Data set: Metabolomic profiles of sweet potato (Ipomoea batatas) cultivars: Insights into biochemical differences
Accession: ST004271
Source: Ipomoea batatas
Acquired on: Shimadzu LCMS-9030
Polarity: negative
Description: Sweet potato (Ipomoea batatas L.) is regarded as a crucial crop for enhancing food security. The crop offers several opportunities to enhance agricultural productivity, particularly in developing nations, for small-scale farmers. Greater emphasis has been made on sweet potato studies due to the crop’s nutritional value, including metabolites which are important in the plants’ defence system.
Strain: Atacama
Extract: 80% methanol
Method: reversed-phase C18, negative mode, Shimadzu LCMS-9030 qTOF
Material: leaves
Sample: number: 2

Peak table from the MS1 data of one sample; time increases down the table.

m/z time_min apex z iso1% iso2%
555.1968 7.11 1.6e3 - - -
701.2598 7.11 1.3e3 - - -
632.3200 7.12 1.8e3 - - -
651.2894 7.12 1.4e3 - - -
582.9099 7.12 1.3e3 - - -
603.2315 7.12 1.2e3 - - -
681.2284 7.12 1.1e3 - - -
581.7144 7.12 9.6e2 - - -
112.9854 7.12 1.1e3 - - -
683.2607 7.12 9.8e2 - - -
639.2650 7.12 1.7e3 1 36 -
717.2770 7.12 1.5e3 - - -
582.0969 7.12 1.0e3 - - -
582.4545 7.12 1.0e3 - - -
650.2919 7.13 2.8e3 - - -
136.8916 7.13 1.3e3 - - -
445.3753 7.13 1.0e3 - - -
527.3007 7.13 2.5e3 - - -
555.2094 7.13 1.5e3 - - -
665.2931 7.13 1.1e3 - - -
582.8592 7.13 1.0e3 - - -
483.6841 7.13 9.7e2 - - -
600.3103 7.13 1.0e3 - - -
277.1490 7.14 1.3e3 - - -
619.2489 7.14 1.2e3 - - -
621.2370 7.14 1.1e3 - - -
582.1600 7.15 1.6e3 - - -
615.2939 7.15 2.4e3 - - -
130.9440 7.15 1.4e3 - - -
337.2059 7.16 1.8e3 - - -
585.3059 7.16 1.6e3 - - -
553.3154 7.16 1.6e3 - - -
616.3005 7.16 1.7e3 - - -
477.2247 7.16 1.6e3 - - -
540.3324 7.17 1.6e3 - - -
379.1985 7.17 1.0e3 - - -
635.2008 7.17 1.0e3 - - -
447.5682 7.18 1.2e3 - - -
379.2862 7.18 1.2e3 - - -
411.2426 7.18 1.2e3 - - -
